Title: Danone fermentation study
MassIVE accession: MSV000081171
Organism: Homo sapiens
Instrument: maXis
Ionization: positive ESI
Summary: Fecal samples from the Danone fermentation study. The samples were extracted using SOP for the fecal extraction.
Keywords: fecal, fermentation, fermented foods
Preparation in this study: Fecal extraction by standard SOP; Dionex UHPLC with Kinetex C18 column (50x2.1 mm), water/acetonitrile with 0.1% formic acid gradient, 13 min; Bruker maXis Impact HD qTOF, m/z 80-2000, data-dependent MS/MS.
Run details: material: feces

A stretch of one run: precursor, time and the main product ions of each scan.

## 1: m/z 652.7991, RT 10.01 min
main peaks (> 20 %): 337.104 | other peaks (≤ 20 %): 338.107 117.090 108.085 175.133 137.107 99.079 157.124 215.148 233.172 195.805

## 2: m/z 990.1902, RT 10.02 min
main peaks (> 20 %): 990.190 | other peaks (≤ 20 %): 987.210 987.711 988.664 988.214 986.690 679.464 737.503 795.549 986.183 853.585 563.377 621.423 505.337

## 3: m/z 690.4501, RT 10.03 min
main peaks (> 20 %): 667.791 667.459 668.126 668.460 | other peaks (≤ 20 %): 687.465 668.794 687.141 87.044 686.812 247.828 665.922 687.417 688.467 687.807

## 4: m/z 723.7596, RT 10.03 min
main peaks (> 20 %): 667.457 667.792 668.126 668.455 | other peaks (≤ 20 %): 685.438 720.816 721.820 720.503 686.435 365.136 687.426 721.494 525.361 667.672

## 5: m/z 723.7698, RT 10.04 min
main peaks (> 20 %): 667.455 667.788 668.126 668.459 685.433 | other peaks (≤ 20 %): 686.452 720.499 721.490 668.342 235.168 721.381 719.989 669.132 667.700

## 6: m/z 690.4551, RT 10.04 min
main peaks (> 20 %): 667.794 667.459 668.124 668.452 687.490 | other peaks (≤ 20 %): 686.798 687.435 687.135 365.133 668.796 690.460 688.465 688.129 174.075

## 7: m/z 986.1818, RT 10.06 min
main peaks (> 20 %): 679.463 737.501 621.421 795.548 986.187 853.596 447.294 505.335 87.043 563.376 911.627 680.465 738.499 966.163

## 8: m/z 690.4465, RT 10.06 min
main peaks (> 20 %): 667.458 667.795 668.125 668.465 686.804 687.145 | other peaks (≤ 20 %): 687.815 667.097 687.471 686.477 687.991 686.410 688.433 607.133

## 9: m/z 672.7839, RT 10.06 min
main peaks (> 20 %): 669.130 672.779 668.794 669.436 669.937 670.447 | other peaks (≤ 20 %): 670.970 667.784 669.793 668.454 337.108 474.296 87.045 365.140

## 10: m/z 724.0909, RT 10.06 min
main peaks (> 20 %): 667.791 667.459 668.125 | other peaks (≤ 20 %): 668.465 685.447 668.797 721.486 117.093 667.403 87.043 667.891 720.783 722.556 686.446

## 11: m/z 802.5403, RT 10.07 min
main peaks (> 20 %): 802.541 800.887 800.554 | other peaks (≤ 20 %): 783.864 784.214 799.563 783.542 87.043 175.133 667.789 667.460 117.093 800.655 81.031

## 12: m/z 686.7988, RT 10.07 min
main peaks (> 20 %): 686.802 667.788 667.458 668.122 668.460 | other peaks (≤ 20 %): 175.131 311.217 325.218 683.408 685.144 215.152 305.870 668.795 267.174

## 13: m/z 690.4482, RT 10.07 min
main peaks (> 20 %): 667.792 667.455 686.804 668.126 687.140 | other peaks (≤ 20 %): 687.473 687.804 668.795 668.455 688.124 686.464 688.488 643.437 313.199

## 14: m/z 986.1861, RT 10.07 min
main peaks (> 20 %): 679.459 621.417 795.546 737.503 853.588 911.630 563.377 447.293 986.179 505.337 87.044 796.547 969.668 738.502

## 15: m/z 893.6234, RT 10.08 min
main peaks (> 20 %): 893.623 | other peaks (≤ 20 %): 891.152 87.045 81.031 117.089 891.681 157.121 891.650 842.245 815.041 186.126 784.885 766.767 783.901

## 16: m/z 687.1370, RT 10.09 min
main peaks (> 20 %): 667.791 685.441 667.461 687.132 668.126 668.449 684.470 | other peaks (≤ 20 %): 679.455 680.473 685.380 115.074 619.392 313.193 505.336

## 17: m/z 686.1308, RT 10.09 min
main peaks (> 20 %): 686.129 667.459 668.123 667.792 | other peaks (≤ 20 %): 684.482 190.909 157.123 682.454 233.175 244.168 619.410 286.863 115.073 554.344

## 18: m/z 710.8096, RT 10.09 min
main peaks (> 20 %): 365.136 366.139 710.810 | other peaks (≤ 20 %): 687.487 707.481 306.209 367.146 325.221 668.125 667.792 337.108 371.239 686.792 709.161

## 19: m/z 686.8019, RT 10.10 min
main peaks (> 20 %): 686.802 667.451 667.792 | other peaks (≤ 20 %): 668.119 679.460 99.081 684.474 117.091 215.146 684.796 683.457 668.453 680.478 683.947

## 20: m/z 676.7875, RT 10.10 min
main peaks (> 20 %): 365.136 337.104 | other peaks (≤ 20 %): 366.141 676.786 338.107 673.116 673.464

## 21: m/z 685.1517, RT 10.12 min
main peaks (> 20 %): 87.045 117.088 667.455 668.129 447.302 387.233 667.789 679.462 175.134 305.872 505.333 680.463 331.214 621.416

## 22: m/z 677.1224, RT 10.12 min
main peaks (> 20 %): 365.137 337.105 | other peaks (≤ 20 %): 366.140 677.126 338.108 87.044 675.448 503.326 99.079

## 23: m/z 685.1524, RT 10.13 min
main peaks (> 20 %): 667.457 685.146 679.472 267.181 117.092 682.119 389.252 305.870 87.044 81.031 101.099 325.220 325.894 371.243

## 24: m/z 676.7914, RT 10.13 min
main peaks (> 20 %): 365.137 337.105 676.786 | other peaks (≤ 20 %): 366.141 338.110 675.136 81.030 367.160

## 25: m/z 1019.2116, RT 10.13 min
main peaks (> 20 %): 1019.210 1017.700 | other peaks (≤ 20 %): 1016.215 1016.730 990.182 1017.230 989.690 1015.710 87.044 1017.609 1017.313 621.418 680.473 1015.246

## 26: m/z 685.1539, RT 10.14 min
main peaks (> 20 %): 447.291 679.468 685.151 117.091 467.313 667.461 99.081 215.145 186.126 305.874 325.222 273.187 175.131 331.226

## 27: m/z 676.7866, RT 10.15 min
main peaks (> 20 %): 365.138 337.105 676.789 | other peaks (≤ 20 %): 366.142 505.342 673.460 117.093 338.106 438.287 467.314 81.031 437.284 157.128 409.270

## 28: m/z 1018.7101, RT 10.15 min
main peaks (> 20 %): 1018.709 | other peaks (≤ 20 %): 1016.226 1016.745 1015.218 1015.731 990.200 911.651 989.693 795.533 990.688 679.467 87.046 737.505 931.109

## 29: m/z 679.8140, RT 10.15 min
main peaks (> 20 %): 365.137 337.107 677.458 677.123 676.788 366.140 677.412 | other peaks (≤ 20 %): 677.798 117.093 338.117 678.133 175.133 101.097 186.125

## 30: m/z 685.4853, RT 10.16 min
main peaks (> 20 %): 685.483 117.091 679.466 233.175 305.877 175.131 247.833 248.167 186.124 447.291 683.446 215.147 467.311 325.219

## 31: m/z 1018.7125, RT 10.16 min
main peaks (> 20 %): 1018.706 | other peaks (≤ 20 %): 1016.737 1016.232 117.091 1016.793 621.414 1015.241 1015.191 795.540 389.251 989.680 1015.713 563.386 990.199

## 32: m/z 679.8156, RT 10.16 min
main peaks (> 20 %): 365.137 337.106 677.125 677.460 676.790 366.140 | other peaks (≤ 20 %): 677.417 338.109 677.796 117.091 367.145 351.228 496.335 621.417

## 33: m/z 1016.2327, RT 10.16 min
main peaks (> 20 %): 1016.237 737.500 447.295 87.044 99.078 563.379 853.595 911.619 115.071 995.680 505.331 621.420 795.548 389.265

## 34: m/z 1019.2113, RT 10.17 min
main peaks (> 20 %): 1019.211 1017.700 1016.730 | other peaks (≤ 20 %): 1016.236 1017.237 1015.223 1015.706 795.547 737.505 989.692 621.420 679.461 911.627 853.587

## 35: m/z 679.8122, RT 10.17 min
main peaks (> 20 %): 365.136 337.105 677.125 676.789 677.459 366.139 | other peaks (≤ 20 %): 677.409 677.788 338.108 117.091 389.253 496.331 447.289 186.126

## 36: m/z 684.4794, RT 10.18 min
main peaks (> 20 %): 117.091 447.293 389.254 505.337 621.410 563.384 305.876 81.032 267.176 380.254 286.865 247.833 175.132 409.273

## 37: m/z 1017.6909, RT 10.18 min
main peaks (> 20 %): 1017.698 1015.711 1015.210 | other peaks (≤ 20 %): 853.588 87.045 989.697 679.459 990.187 737.507 621.425 117.088 445.272 994.682 81.029

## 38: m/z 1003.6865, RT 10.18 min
main peaks (> 20 %): 1003.686 337.106 | other peaks (≤ 20 %): 1001.715 1001.221 117.093 87.046 99.081 981.207 621.433 981.163 795.550 592.420 911.635 101.094

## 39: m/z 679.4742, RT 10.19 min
main peaks (> 20 %): 365.136 337.105 677.120 676.787 366.139 | other peaks (≤ 20 %): 677.414 677.453 338.110 677.791 447.293 81.032 186.124 505.337 389.250

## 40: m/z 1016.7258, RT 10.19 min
main peaks (> 20 %): 1016.723 1015.214 447.290 621.414 679.463 795.547 911.626 87.043 796.543 737.498 175.126 | other peaks (≤ 20 %): 1013.722 115.077 912.633

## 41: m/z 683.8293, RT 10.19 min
main peaks (> 20 %): 365.135 117.090 505.337 366.139 679.459 447.292 81.031 467.308 621.421 99.081 409.268 496.330 325.219 389.254

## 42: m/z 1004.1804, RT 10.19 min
main peaks (> 20 %): 1004.183 | other peaks (≤ 20 %): 1001.214 1001.708 337.102 87.043 117.089 475.290 980.669 981.182 389.248 621.422 679.463 340.233 447.302

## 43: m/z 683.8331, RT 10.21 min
main peaks (> 20 %): 679.462 365.136 366.139 117.090 247.830 447.288 186.123 389.252 505.333 409.265 305.870 244.165 563.376 81.032

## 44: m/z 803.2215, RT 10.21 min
main peaks (> 20 %): 803.215 801.227 801.572 800.549 | other peaks (≤ 20 %): 800.877 87.045 800.029 409.271 795.546 801.503 496.830 101.093 325.228 670.478

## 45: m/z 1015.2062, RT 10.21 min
main peaks (> 20 %): 1015.200 795.541 505.338 679.457 737.495 853.580 563.376 621.417 995.702 87.044 854.579 911.636 969.661 117.091

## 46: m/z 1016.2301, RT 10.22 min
main peaks (> 20 %): 1016.228 621.422 679.468 117.090 737.502 795.543 | other peaks (≤ 20 %): 853.579 911.625 87.044 854.593 389.248 680.455 1013.736 99.079

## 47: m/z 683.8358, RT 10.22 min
main peaks (> 20 %): 679.462 447.292 505.332 438.289 621.423 99.080 389.253 563.378 365.137 306.209 325.222 117.092 186.124 467.311

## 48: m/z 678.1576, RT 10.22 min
main peaks (> 20 %): 365.135 337.105 366.139 | other peaks (≤ 20 %): 117.091 338.109 233.176 505.338 389.248 175.133 247.833 438.289 81.031 467.315 99.080

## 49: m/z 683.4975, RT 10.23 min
main peaks (> 20 %): 447.294 679.461 621.420 305.871 365.134 389.250 117.090 438.289 563.377 247.828 175.133 366.141 505.336 99.080

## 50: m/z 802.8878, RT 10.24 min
main peaks (> 20 %): 802.878 801.220 | other peaks (≤ 20 %): 800.896 800.547 800.570 117.091 233.177 687.132 795.549 438.286 87.046 175.132 799.542 186.121

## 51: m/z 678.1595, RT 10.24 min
main peaks (> 20 %): 365.135 337.105 | other peaks (≤ 20 %): 366.138 338.106 467.310 505.337 447.292 99.082 175.131 117.091 438.290 525.348 389.245 313.199

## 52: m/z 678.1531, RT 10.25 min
main peaks (> 20 %): 365.136 337.105 | other peaks (≤ 20 %): 366.138 409.268 663.455 467.308 338.106 438.289 117.092 389.249 447.297 99.079 525.356 87.044

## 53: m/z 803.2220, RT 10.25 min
main peaks (> 20 %): 803.223 801.235 | other peaks (≤ 20 %): 801.575 800.881 117.090 87.044 800.564 525.353 687.170 99.080 102.101 496.829 466.292 447.281

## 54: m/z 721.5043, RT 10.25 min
main peaks (> 20 %): 685.437 721.500 | other peaks (≤ 20 %): 663.453 686.441 495.264 551.327 439.207 664.465 337.104 685.333 719.486 675.483 607.395

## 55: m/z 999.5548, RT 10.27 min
main peaks (> 20 %): 337.105 | other peaks (≤ 20 %): 338.107 685.439 686.441

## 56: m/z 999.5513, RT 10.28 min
main peaks (> 20 %): 337.105 | other peaks (≤ 20 %): 685.439 338.107 686.446

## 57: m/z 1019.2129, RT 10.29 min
main peaks (> 20 %): 1019.213 | other peaks (≤ 20 %): 1016.736 1016.232 1017.685 1017.239 795.546 679.468 737.501 621.418 853.592 1015.703 505.336 969.671 117.091

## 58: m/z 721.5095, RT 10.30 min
main peaks (> 20 %): 685.439 | other peaks (≤ 20 %): 721.515 663.455 686.440 551.332 495.269 664.460 439.202 607.385

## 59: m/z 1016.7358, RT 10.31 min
main peaks (> 20 %): 1016.736 737.503 679.463 853.588 621.417 505.339 563.376 | other peaks (≤ 20 %): 1015.202 447.295 795.545 969.671 911.623 87.044 680.463

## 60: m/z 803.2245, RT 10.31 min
main peaks (> 20 %): 803.220 | other peaks (≤ 20 %): 801.235 801.570 800.565 467.315 795.542 686.801 687.140 621.428 117.092 800.888 612.418 563.377 215.147

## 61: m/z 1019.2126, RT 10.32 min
main peaks (> 20 %): 1019.211 | other peaks (≤ 20 %): 1016.733 1016.231 1017.234 1017.681 679.457 1015.704 795.543 737.503 621.420 563.375 1015.203 911.628 853.587

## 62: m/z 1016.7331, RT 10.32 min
main peaks (> 20 %): 1016.731 795.539 911.622 737.501 853.582 505.337 679.458 563.384 621.417 447.293 1015.209 | other peaks (≤ 20 %): 796.545 854.583 117.090

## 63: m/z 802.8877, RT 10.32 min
main peaks (> 20 %): 802.886 801.231 | other peaks (≤ 20 %): 800.882 737.500 800.557 438.284 447.293 795.536 796.544 563.372 496.324 621.423 186.116 554.369

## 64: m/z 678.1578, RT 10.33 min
main peaks (> 20 %): 365.135 337.103 117.091 247.829 | other peaks (≤ 20 %): 409.267 438.290 267.177 467.310 366.137 447.293 244.165 389.250 663.454 409.769

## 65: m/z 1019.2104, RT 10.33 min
main peaks (> 20 %): 1019.210 | other peaks (≤ 20 %): 1016.732 1016.227 1017.234 1017.686 737.499 679.456 621.426 795.542 853.580 1015.714 563.377 389.251 505.333

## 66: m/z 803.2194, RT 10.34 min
main peaks (> 20 %): 803.221 | other peaks (≤ 20 %): 801.571 801.232 795.542 563.371 525.350 800.880 175.132 737.496 233.177 687.146 447.289 800.556 363.905

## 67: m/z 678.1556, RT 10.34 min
main peaks (> 20 %): 365.136 337.104 | other peaks (≤ 20 %): 496.329 447.291 117.090 438.294 389.255 267.176 338.107 247.828 233.172 409.265 366.142 467.314

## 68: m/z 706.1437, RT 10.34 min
main peaks (> 20 %): 365.136 686.802 687.138 706.143 687.474 | other peaks (≤ 20 %): 366.141 687.809 688.137 704.479 337.104 703.821 81.032 235.156 702.506

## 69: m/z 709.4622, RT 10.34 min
main peaks (> 20 %): 365.136 687.138 686.806 687.472 705.814 706.150 706.482 687.809 | other peaks (≤ 20 %): 706.818 366.140 707.488 688.144 705.487 707.156

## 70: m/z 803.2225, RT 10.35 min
main peaks (> 20 %): 803.221 | other peaks (≤ 20 %): 801.568 801.237 800.557 800.874 686.802 175.136 305.868 409.272 101.094 799.542 799.918 554.383 687.132

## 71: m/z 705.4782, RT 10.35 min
main peaks (> 20 %): 365.135 705.474 687.137 686.803 366.139 | other peaks (≤ 20 %): 687.466 687.788 87.045 702.486 365.065 447.300 703.953 563.383 101.096

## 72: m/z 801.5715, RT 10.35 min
main peaks (> 20 %): 801.569 496.325 799.547 87.042 795.543 621.411 737.503 117.093 687.482 305.871 447.290 799.922 686.806 99.079

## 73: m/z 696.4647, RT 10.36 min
main peaks (> 20 %): 696.474 694.825 | other peaks (≤ 20 %): 694.482 692.792 693.138 99.082 157.124 693.796 505.334 87.044 81.030 333.237 200.123 101.072

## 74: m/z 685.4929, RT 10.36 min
main peaks (> 20 %): 679.464 621.418 117.090 247.830 305.871 447.293 186.123 438.285 563.376 389.251 267.177 409.262 99.080 325.218

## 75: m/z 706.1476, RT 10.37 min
main peaks (> 20 %): 365.136 706.147 686.803 687.137 687.476 366.139 | other peaks (≤ 20 %): 704.479 687.804 704.157 688.140 703.826 429.281 99.079 233.174

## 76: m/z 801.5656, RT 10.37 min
main peaks (> 20 %): 801.574 795.547 799.912 117.088 447.300 687.128 687.468 409.265 438.291 325.221 | other peaks (≤ 20 %): 737.504 305.871 438.790 380.246

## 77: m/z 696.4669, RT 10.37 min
main peaks (> 20 %): 696.468 694.820 | other peaks (≤ 20 %): 693.134 692.466 694.478 505.337 337.098 389.247 247.828 99.080 365.131 233.181 694.953 693.469

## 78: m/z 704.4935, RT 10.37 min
main peaks (> 20 %): 365.135 687.140 686.802 | other peaks (≤ 20 %): 366.137 704.486 687.474 87.041 286.856 679.451 389.247 619.402 702.479 157.117 226.937

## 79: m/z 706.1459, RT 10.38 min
main peaks (> 20 %): 365.133 706.146 687.135 686.800 366.137 | other peaks (≤ 20 %): 687.473 704.489 703.826 704.150 687.809 273.190 525.344 703.466 343.886

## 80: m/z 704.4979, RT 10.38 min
main peaks (> 20 %): 365.134 686.802 | other peaks (≤ 20 %): 687.137 366.139 87.045 305.872 344.898 99.080 81.032 701.485 505.339 175.131 267.175 350.215

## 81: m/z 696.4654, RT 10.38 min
main peaks (> 20 %): 696.466 | other peaks (≤ 20 %): 87.043 115.076 679.458 694.808 81.030 693.484 467.304 423.272 694.479 371.239 287.194 408.261 157.118

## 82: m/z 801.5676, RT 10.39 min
main peaks (> 20 %): 801.565 467.308 117.092 175.130 795.544 679.451 447.292 799.917 686.802 641.936 215.143 87.044 505.335 687.131

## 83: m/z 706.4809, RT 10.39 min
main peaks (> 20 %): 706.481 365.134 687.137 687.472 686.802 | other peaks (≤ 20 %): 704.154 704.826 704.487 687.803 366.135 703.802 87.043 157.123 117.089

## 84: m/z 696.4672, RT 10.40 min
main peaks (> 20 %): 696.471 | other peaks (≤ 20 %): 694.485 117.091 87.044 692.795 694.802 273.185 316.204 466.808 649.407 157.121 693.467 233.173 258.161

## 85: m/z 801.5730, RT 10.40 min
main peaks (> 20 %): 801.571 737.507 795.534 87.043 117.090 438.288 | other peaks (≤ 20 %): 796.556 563.367 467.311 409.257 389.257 363.912 402.935 687.141

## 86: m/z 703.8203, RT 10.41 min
main peaks (> 20 %): 365.135 703.817 | other peaks (≤ 20 %): 87.045 117.091 99.078 247.838 302.215 383.264 447.299 564.383 81.031 267.183 331.205 679.462

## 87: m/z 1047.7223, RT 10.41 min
main peaks (> 20 %): 1047.721 | other peaks (≤ 20 %): 1045.258 1044.728 1018.705 1045.767 1044.237 1019.728 1019.211 87.045 563.380 117.090 687.145 203.133 1043.274

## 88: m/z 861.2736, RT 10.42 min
main peaks (> 20 %): 861.261 802.885 | other peaks (≤ 20 %): 859.604 857.673 803.217 858.680 857.579 554.377 737.510 858.613 858.309 738.511 389.249 438.285

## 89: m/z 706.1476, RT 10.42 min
main peaks (> 20 %): 706.150 365.135 | other peaks (≤ 20 %): 704.492 686.804 704.162 366.138 687.145 703.817 87.043 467.309 99.079 117.093 325.219 687.473

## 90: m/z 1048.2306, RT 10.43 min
main peaks (> 20 %): 1046.708 1048.223 | other peaks (≤ 20 %): 1045.250 87.045 1044.235 1044.733 1045.753 1019.208 1019.712 1046.251 1018.699 1024.204 1023.691 203.129

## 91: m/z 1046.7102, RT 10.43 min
main peaks (> 20 %): 1046.712 | other peaks (≤ 20 %): 1044.227 1044.747 1024.218 87.045 1024.716 1018.733 117.088 621.416 1043.269 447.294 795.545 1019.229 1025.199
